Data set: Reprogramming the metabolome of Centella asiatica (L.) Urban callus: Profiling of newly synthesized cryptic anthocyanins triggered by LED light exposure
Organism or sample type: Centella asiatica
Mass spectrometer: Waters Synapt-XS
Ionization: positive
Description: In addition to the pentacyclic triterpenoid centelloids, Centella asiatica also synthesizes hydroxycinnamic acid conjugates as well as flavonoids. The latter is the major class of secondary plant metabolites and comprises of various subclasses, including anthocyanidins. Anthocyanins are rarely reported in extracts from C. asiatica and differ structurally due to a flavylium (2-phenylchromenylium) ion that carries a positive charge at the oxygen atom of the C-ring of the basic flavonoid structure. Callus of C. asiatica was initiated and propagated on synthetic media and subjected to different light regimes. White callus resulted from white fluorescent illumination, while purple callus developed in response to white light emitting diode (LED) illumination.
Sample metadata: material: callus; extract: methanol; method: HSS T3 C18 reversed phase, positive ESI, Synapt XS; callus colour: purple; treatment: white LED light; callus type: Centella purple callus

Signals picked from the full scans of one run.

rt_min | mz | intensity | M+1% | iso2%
13.91 | 342.137 | 2.6e2 | - | -
13.92 | 351.241 | 2.0e2 | - | -
13.92 | 335.247 | 5.5e2 | - | -
13.92 | 248.193 | 4.1e2 | - | -
13.92 | 267.290 | 2.6e2 | - | -
13.92 | 576.561 | 2.5e2 | - | -
13.94 | 225.158 | 2.1e2 | - | -
13.94 | 359.273 | 5.7e2 | - | -
13.94 | 575.552 | 3.6e2 | - | -
13.94 | 170.111 | 2.7e2 | - | -
13.94 | 342.132 | 2.7e2 | - | -
13.94 | 227.220 | 2.6e2 | - | -
13.95 | 337.273 | 2.1e2 | - | -
13.95 | 709.535 | 2.3e2 | - | -
13.95 | 199.196 | 2.1e2 | - | -
13.96 | 225.154 | 2.2e2 | - | -
13.97 | 158.111 | 2.1e2 | - | -
13.97 | 187.141 | 3.2e2 | - | -
13.98 | 199.203 | 2.3e2 | - | -
13.98 | 279.181 | 2.1e2 | - | -
13.98 | 267.289 | 2.4e2 | - | -
13.98 | 360.285 | 1.8e2 | - | -
13.99 | 199.194 | 3.0e2 | - | -
13.99 | 297.262 | 2.7e2 | - | -
13.99 | 224.147 | 2.6e2 | - | -
14.00 | 248.192 | 4.3e2 | - | -
14.00 | 337.263 | 2.9e2 | - | -
14.00 | 166.112 | 3.2e2 | - | -
14.00 | 284.357 | 2.5e2 | - | -
14.01 | 267.296 | 2.0e2 | - | -
14.02 | 575.557 | 4.1e2 | - | -
14.02 | 284.354 | 1.9e2 | - | -
14.02 | 568.392 | 1.8e2 | - | -
14.02 | 230.163 | 2.2e2 | - | -
14.02 | 498.420 | 2.2e2 | - | -
14.02 | 206.161 | 1.9e2 | - | -
14.03 | 242.305 | 2.8e2 | - | -
14.03 | 283.290 | 2.6e2 | - | -
14.03 | 612.429 | 2.6e2 | - | -
14.03 | 333.238 | 2.2e2 | - | -
14.03 | 575.548 | 3.8e2 | - | -
14.03 | 311.250 | 2.7e2 | - | -
14.03 | 217.125 | 1.9e2 | - | -
14.04 | 224.166 | 2.0e2 | - | -
14.04 | 576.559 | 1.9e2 | - | -
14.04 | 293.237 | 4.0e2 | - | -
14.04 | 297.272 | 2.5e2 | - | -
14.04 | 267.290 | 2.1e2 | - | -
14.05 | 199.199 | 2.6e2 | - | -
14.05 | 230.159 | 2.4e2 | - | -
14.05 | 656.462 | 2.3e2 | - | -
14.05 | 301.099 | 2.2e2 | - | -
14.05 | 337.269 | 2.7e2 | - | -
14.06 | 229.161 | 3.6e2 | - | -
14.06 | 435.393 | 2.8e2 | - | -
14.06 | 700.490 | 4.4e2 | 31 | -
14.06 | 224.151 | 3.2e2 | - | -
14.06 | 656.450 | 2.3e2 | - | -
14.06 | 709.537 | 1.8e2 | - | -
14.07 | 744.518 | 2.0e2 | - | -
14.08 | 194.137 | 2.3e2 | - | -
14.08 | 337.263 | 2.0e2 | - | -
14.08 | 166.112 | 3.2e2 | - | -
14.08 | 435.400 | 3.1e2 | - | -
14.08 | 206.157 | 2.4e2 | - | -
14.08 | 224.146 | 3.0e2 | - | -
14.08 | 498.424 | 2.2e2 | - | -
14.08 | 225.155 | 2.0e2 | - | -
14.08 | 281.275 | 1.8e2 | - | -
14.09 | 170.112 | 2.3e2 | - | -
14.10 | 332.309 | 5.7e2 | - | -
14.10 | 319.251 | 2.9e2 | - | -
14.10 | 158.169 | 2.2e2 | - | -
14.10 | 355.291 | 3.1e2 | - | -
14.10 | 449.802 | 2.0e2 | - | -
14.10 | 194.134 | 2.0e2 | - | -
14.11 | 283.286 | 2.7e2 | - | -
14.11 | 301.098 | 2.8e2 | - | -
14.11 | 471.811 | 2.4e2 | - | -
14.11 | 709.536 | 2.2e2 | - | -
14.12 | 267.292 | 3.6e2 | - | -
14.13 | 515.849 | 1.8e2 | - | -
14.13 | 224.149 | 3.3e2 | - | -
14.13 | 576.554 | 2.4e2 | - | -
14.14 | 319.254 | 2.2e2 | - | -
14.14 | 301.103 | 1.9e2 | - | -
14.14 | 158.110 | 1.9e2 | - | -
14.14 | 206.160 | 2.0e2 | - | -
14.15 | 360.281 | 1.9e2 | - | -
14.15 | 242.305 | 2.8e2 | - | -
14.15 | 377.345 | 2.6e2 | - | -
14.16 | 455.304 | 4.3e2 | - | -
14.16 | 575.543 | 3.9e2 | - | -
14.16 | 342.129 | 3.3e2 | - | -
14.16 | 297.270 | 2.5e2 | - | -
14.17 | 174.143 | 3.3e2 | - | -
14.17 | 701.448 | 2.3e2 | - | -
14.17 | 355.311 | 2.2e2 | - | -
14.18 | 576.561 | 2.6e2 | - | -
14.18 | 335.249 | 1.9e2 | - | -
14.18 | 701.432 | 2.6e2 | 60 | -
14.19 | 498.413 | 2.8e2 | - | -
14.19 | 421.385 | 2.5e2 | - | -
14.19 | 225.152 | 2.2e2 | - | -
14.19 | 224.150 | 2.8e2 | - | -
14.20 | 281.268 | 2.1e2 | - | -
14.21 | 537.351 | 3.0e2 | - | -
14.21 | 563.298 | 2.4e2 | - | -
14.21 | 487.406 | 2.2e2 | - | -
14.21 | 508.431 | 4.8e2 | 33 | -
14.21 | 358.402 | 3.6e2 | - | -
14.21 | 166.114 | 3.5e2 | - | -
14.21 | 319.251 | 2.1e2 | - | -
14.22 | 530.420 | 3.2e2 | 37 | -
14.22 | 283.287 | 2.3e2 | - | -
14.22 | 709.543 | 2.2e2 | - | -
14.22 | 179.081 | 2.0e2 | - | -
14.22 | 351.239 | 2.0e2 | - | -
14.23 | 281.273 | 2.1e2 | - | -
14.23 | 311.251 | 5.0e2 | - | -
14.23 | 355.317 | 2.0e2 | - | -
14.24 | 242.308 | 2.7e2 | - | -
14.24 | 283.292 | 2.1e2 | - | -
14.24 | 478.333 | 2.9e2 | - | -
14.24 | 301.103 | 2.0e2 | - | -
14.26 | 199.201 | 2.2e2 | - | -
14.26 | 709.532 | 1.8e2 | - | -
14.27 | 280.122 | 3.4e2 | - | -
14.27 | 283.286 | 3.0e2 | - | -
14.27 | 224.148 | 3.0e2 | - | -
14.27 | 281.270 | 2.6e2 | - | -
14.27 | 709.546 | 2.3e2 | - | -
14.27 | 297.269 | 2.7e2 | - | -
14.28 | 230.165 | 2.4e2 | - | -
14.28 | 369.419 | 2.3e2 | - | -
14.29 | 230.161 | 3.3e2 | - | -
14.29 | 170.113 | 2.4e2 | - | -
14.29 | 342.127 | 2.7e2 | - | -
14.29 | 576.576 | 1.9e2 | - | -
14.30 | 242.307 | 2.2e2 | - | -
14.30 | 709.558 | 2.1e2 | - | -
14.31 | 301.096 | 2.0e2 | - | -
14.31 | 541.306 | 1.8e2 | 45 | -
14.32 | 576.564 | 1.9e2 | - | -
14.32 | 170.109 | 2.4e2 | - | -
14.32 | 206.158 | 1.8e2 | - | -
14.32 | 283.288 | 3.0e2 | - | -
14.33 | 267.292 | 3.0e2 | - | -
14.33 | 337.263 | 3.0e2 | - | -
14.33 | 319.252 | 2.7e2 | - | -
14.34 | 498.412 | 5.0e2 | 35 | -
14.34 | 575.545 | 4.1e2 | - | -
14.34 | 225.155 | 2.4e2 | - | -
14.35 | 576.555 | 3.3e2 | 30 | -
14.35 | 230.161 | 3.3e2 | - | -
14.35 | 319.255 | 2.8e2 | - | -
14.35 | 242.308 | 2.2e2 | - | -
14.35 | 230.157 | 2.4e2 | - | -
14.35 | 241.248 | 3.8e2 | - | -
14.36 | 224.147 | 2.7e2 | - | -
14.36 | 436.398 | 1.9e2 | - | -
14.37 | 206.155 | 2.2e2 | - | -
14.37 | 297.266 | 2.3e2 | - | -
14.37 | 342.132 | 3.0e2 | 35 | -
14.38 | 279.185 | 2.0e2 | - | -
14.39 | 248.191 | 5.4e2 | - | -
14.39 | 194.134 | 2.8e2 | - | -
14.39 | 199.198 | 3.0e2 | - | -
14.40 | 498.416 | 5.3e2 | - | -
14.40 | 280.124 | 3.2e2 | - | -
14.40 | 170.111 | 3.0e2 | - | -
14.40 | 430.429 | 5.8e2 | 24 | -
14.41 | 281.269 | 2.8e2 | - | -
14.41 | 280.122 | 2.7e2 | - | -
14.41 | 337.259 | 2.6e2 | - | -
14.42 | 225.158 | 2.3e2 | - | -
14.42 | 174.144 | 3.9e2 | - | -
14.42 | 242.307 | 3.3e2 | - | -
14.42 | 217.126 | 2.3e2 | - | -
14.43 | 355.326 | 1.9e2 | - | -
14.45 | 206.160 | 1.8e2 | - | -
14.46 | 187.143 | 4.2e2 | - | -
14.46 | 229.162 | 3.9e2 | - | -
14.46 | 704.586 | 1.9e2 | - | -
14.46 | 311.248 | 2.7e2 | - | -
14.46 | 224.159 | 1.9e2 | - | -
14.47 | 199.203 | 2.1e2 | - | -
14.47 | 280.121 | 2.6e2 | - | -
14.47 | 283.293 | 2.0e2 | - | -
14.48 | 230.162 | 2.6e2 | - | -
14.48 | 436.401 | 2.1e2 | - | -
14.48 | 301.099 | 2.9e2 | - | -
14.48 | 225.157 | 2.0e2 | - | -
14.48 | 179.080 | 1.8e2 | - | -
14.48 | 342.140 | 2.9e2 | - | -
14.48 | 281.274 | 2.2e2 | - | -
14.49 | 224.146 | 3.2e2 | - | -
14.49 | 457.364 | 2.6e2 | - | -
14.50 | 241.197 | 4.0e2 | - | -
14.50 | 166.113 | 3.9e2 | - | -
14.50 | 280.118 | 3.8e2 | - | -
14.50 | 319.250 | 2.5e2 | - | -
14.50 | 709.531 | 2.7e2 | - | -
14.50 | 297.269 | 3.2e2 | - | -
14.51 | 267.292 | 3.1e2 | - | -
14.51 | 206.158 | 1.9e2 | - | -
14.51 | 194.132 | 2.4e2 | - | -
14.51 | 174.146 | 2.2e2 | - | -
14.52 | 224.150 | 3.3e2 | - | -
14.52 | 301.096 | 2.1e2 | - | -
14.52 | 457.319 | 4.1e2 | - | -
14.52 | 399.393 | 3.4e2 | - | -
14.52 | 242.306 | 3.0e2 | - | -
14.52 | 281.266 | 2.2e2 | - | -
14.53 | 457.374 | 2.3e2 | - | -
14.53 | 207.139 | 2.1e2 | - | -
14.54 | 225.156 | 3.0e2 | - | -
14.54 | 293.233 | 1.9e2 | - | -
14.54 | 520.388 | 4.9e2 | - | -
14.54 | 283.287 | 2.6e2 | - | -
14.55 | 520.376 | 3.8e2 | - | -
14.55 | 206.161 | 2.0e2 | - | -
14.55 | 544.322 | 2.0e2 | - | -
14.56 | 576.563 | 2.9e2 | - | -
14.56 | 360.274 | 2.0e2 | - | -
14.56 | 225.151 | 1.9e2 | - | -
14.56 | 710.551 | 1.8e2 | 28 | -
14.57 | 199.197 | 2.9e2 | - | -
14.57 | 281.271 | 2.3e2 | - | -
14.57 | 301.099 | 2.2e2 | - | -
14.57 | 207.143 | 2.0e2 | - | -
14.58 | 170.112 | 2.6e2 | - | -
14.58 | 230.168 | 2.6e2 | - | -
14.58 | 499.418 | 2.4e2 | - | -
14.58 | 158.111 | 2.3e2 | - | -
14.59 | 217.122 | 2.3e2 | - | -
14.59 | 337.269 | 1.9e2 | - | -
14.59 | 259.190 | 2.0e2 | - | -
14.60 | 166.113 | 4.1e2 | - | -
14.60 | 194.136 | 2.5e2 | - | -
14.61 | 354.311 | 5.0e2 | - | -
14.61 | 457.376 | 2.6e2 | - | -
14.61 | 731.518 | 1.9e2 | - | -
14.61 | 301.102 | 2.6e2 | - | -
14.62 | 217.126 | 2.5e2 | - | -
14.62 | 225.156 | 2.4e2 | - | -
14.62 | 355.323 | 2.0e2 | - | -
14.63 | 576.557 | 3.4e2 | 35 | -
14.63 | 319.252 | 3.0e2 | - | -
14.63 | 170.113 | 2.4e2 | - | -
14.63 | 283.288 | 2.2e2 | - | -
14.63 | 206.159 | 2.2e2 | - | -
14.64 | 576.550 | 2.5e2 | - | -
14.64 | 342.132 | 3.7e2 | - | -
14.64 | 207.143 | 2.6e2 | - | -
14.64 | 499.412 | 3.1e2 | - | -
14.64 | 457.372 | 2.4e2 | - | -
14.65 | 709.541 | 4.0e2 | 38 | -
14.65 | 167.112 | 2.0e2 | - | -
14.66 | 280.120 | 3.4e2 | - | -
14.66 | 166.112 | 3.8e2 | - | -
14.66 | 297.268 | 2.7e2 | - | -
14.66 | 217.122 | 2.1e2 | - | -
14.67 | 281.269 | 1.9e2 | - | -
14.67 | 476.428 | 1.9e2 | - | -
14.67 | 267.290 | 1.9e2 | - | -
14.68 | 457.378 | 2.7e2 | - | -
14.69 | 499.420 | 2.9e2 | - | -
14.69 | 194.134 | 2.1e2 | - | -
14.69 | 704.591 | 1.9e2 | - | -
14.69 | 230.163 | 2.9e2 | - | -
14.69 | 281.274 | 2.7e2 | - | -
14.69 | 242.302 | 2.6e2 | - | -
14.69 | 301.101 | 3.1e2 | - | -
14.70 | 337.263 | 2.3e2 | - | -
14.70 | 283.285 | 2.2e2 | - | -
14.70 | 225.156 | 2.6e2 | - | -
14.70 | 217.130 | 2.0e2 | - | -
14.71 | 454.330 | 2.1e2 | - | -
14.71 | 704.602 | 2.0e2 | - | -
14.72 | 319.253 | 4.4e2 | - | -
14.72 | 499.428 | 2.6e2 | - | -
14.72 | 271.250 | 1.8e2 | - | -
14.73 | 337.266 | 2.3e2 | - | -
14.73 | 436.404 | 2.8e2 | - | -
14.74 | 426.317 | 5.0e2 | 27 | -
14.74 | 225.153 | 2.8e2 | - | -
14.74 | 404.333 | 2.0e2 | - | -
14.74 | 360.273 | 2.0e2 | - | -
14.74 | 470.352 | 4.8e2 | - | -
14.74 | 166.112 | 3.9e2 | - | -
14.74 | 576.559 | 3.6e2 | - | -
14.74 | 514.375 | 2.8e2 | - | -
14.74 | 170.111 | 2.1e2 | - | -
14.74 | 297.273 | 2.0e2 | - | -
14.74 | 448.361 | 2.0e2 | - | -
14.75 | 330.128 | 2.2e2 | - | -
14.75 | 206.160 | 1.8e2 | - | -
14.76 | 436.396 | 2.4e2 | - | -
14.76 | 687.567 | 1.9e2 | - | -
14.77 | 207.144 | 2.6e2 | - | -
14.77 | 337.258 | 2.0e2 | - | -
14.79 | 170.114 | 2.6e2 | - | -
14.79 | 499.412 | 2.3e2 | - | -
14.79 | 457.385 | 2.2e2 | - | -
14.79 | 710.544 | 2.5e2 | - | -
14.81 | 224.148 | 2.7e2 | - | -
14.82 | 337.262 | 2.9e2 | - | -
14.82 | 436.406 | 2.4e2 | - | -
14.82 | 280.121 | 3.9e2 | - | -
14.82 | 199.196 | 2.5e2 | - | -
14.82 | 337.269 | 2.5e2 | - | -
14.82 | 704.577 | 2.5e2 | - | -
14.83 | 360.281 | 2.4e2 | - | -
14.83 | 476.429 | 1.8e2 | - | -
14.83 | 230.163 | 3.0e2 | - | -
14.84 | 499.421 | 2.2e2 | - | -
14.84 | 281.273 | 2.6e2 | - | -
14.84 | 457.384 | 2.4e2 | - | -
14.84 | 297.276 | 2.1e2 | - | -
14.84 | 261.157 | 1.9e2 | - | -
14.84 | 289.206 | 1.8e2 | - | -
14.85 | 457.369 | 2.2e2 | - | -
14.85 | 436.398 | 2.2e2 | - | -
14.86 | 242.303 | 2.8e2 | - | -
14.86 | 319.255 | 2.2e2 | - | -
14.86 | 283.287 | 2.9e2 | - | -
14.86 | 499.404 | 2.1e2 | - | -
14.87 | 206.160 | 2.5e2 | - | -
14.87 | 158.111 | 2.2e2 | - | -
14.87 | 199.199 | 3.2e2 | - | -
14.87 | 539.367 | 1.9e2 | - | -
14.88 | 297.265 | 3.1e2 | - | -
14.88 | 499.418 | 2.4e2 | - | -
14.88 | 280.122 | 4.1e2 | - | -
14.89 | 295.252 | 3.5e2 | - | -
14.89 | 229.162 | 4.6e2 | - | -
14.89 | 319.249 | 2.8e2 | - | -
14.89 | 230.158 | 4.1e2 | - | -
14.89 | 337.266 | 2.3e2 | - | -
14.90 | 436.406 | 2.1e2 | - | -
14.90 | 457.378 | 2.4e2 | - | -
14.90 | 518.365 | 2.4e2 | - | -
14.90 | 731.525 | 2.3e2 | - | -
14.90 | 499.413 | 2.1e2 | - | -
14.91 | 170.112 | 3.2e2 | - | -
14.91 | 224.148 | 2.3e2 | - | -
14.91 | 518.374 | 2.3e2 | 45 | -
14.91 | 499.406 | 2.0e2 | - | -
14.91 | 709.531 | 4.4e2 | - | -
14.91 | 360.275 | 2.0e2 | - | -
14.92 | 342.132 | 4.0e2 | - | -
14.93 | 709.544 | 5.1e2 | 50 | -
14.93 | 217.125 | 2.9e2 | - | -
14.93 | 457.371 | 2.2e2 | - | -
14.93 | 457.382 | 2.1e2 | - | -
14.93 | 704.576 | 1.8e2 | - | -
14.93 | 225.155 | 3.2e2 | - | -
14.93 | 230.166 | 2.6e2 | - | -
14.94 | 194.136 | 2.0e2 | - | -
14.94 | 577.565 | 2.0e2 | - | -
14.94 | 297.265 | 3.1e2 | - | -
14.95 | 318.248 | 2.6e2 | - | -
14.95 | 358.271 | 2.6e2 | - | -
14.96 | 319.252 | 3.1e2 | - | -
14.96 | 318.232 | 2.8e2 | - | -
14.96 | 363.257 | 2.1e2 | - | -
14.96 | 301.100 | 3.1e2 | - | -
14.97 | 363.248 | 2.8e2 | - | -
14.97 | 199.194 | 2.0e2 | - | -
14.97 | 522.402 | 3.8e2 | 49 | -
14.97 | 297.265 | 3.1e2 | - | -
14.97 | 577.552 | 1.9e2 | - | -
14.98 | 277.207 | 4.7e2 | 24 | -
14.98 | 262.165 | 2.4e2 | - | -
14.98 | 269.232 | 2.8e2 | - | -
14.98 | 704.588 | 3.1e2 | - | -
14.98 | 301.094 | 2.8e2 | - | -
14.98 | 158.110 | 2.2e2 | - | -
14.99 | 731.516 | 2.0e2 | - | -
14.99 | 207.142 | 3.4e2 | - | -
15.00 | 342.132 | 4.5e2 | 25 | -
15.00 | 283.284 | 2.2e2 | - | -
15.00 | 174.144 | 3.4e2 | - | -
15.00 | 242.305 | 4.4e2 | - | -
15.00 | 281.268 | 2.2e2 | - | -
15.00 | 457.380 | 1.8e2 | - | -
15.01 | 279.184 | 1.9e2 | - | -
15.01 | 360.279 | 2.2e2 | - | -
15.01 | 317.236 | 2.3e2 | - | -
15.01 | 355.319 | 2.1e2 | - | -
15.02 | 301.103 | 2.6e2 | - | -
15.02 | 335.249 | 2.1e2 | - | -
15.03 | 217.123 | 2.6e2 | - | -
15.03 | 337.267 | 1.9e2 | - | -
15.03 | 224.147 | 2.7e2 | - | -
15.04 | 280.122 | 3.1e2 | - | -
15.04 | 217.126 | 2.2e2 | - | -
15.05 | 353.264 | 2.1e2 | - | -
15.05 | 225.154 | 3.3e2 | - | -
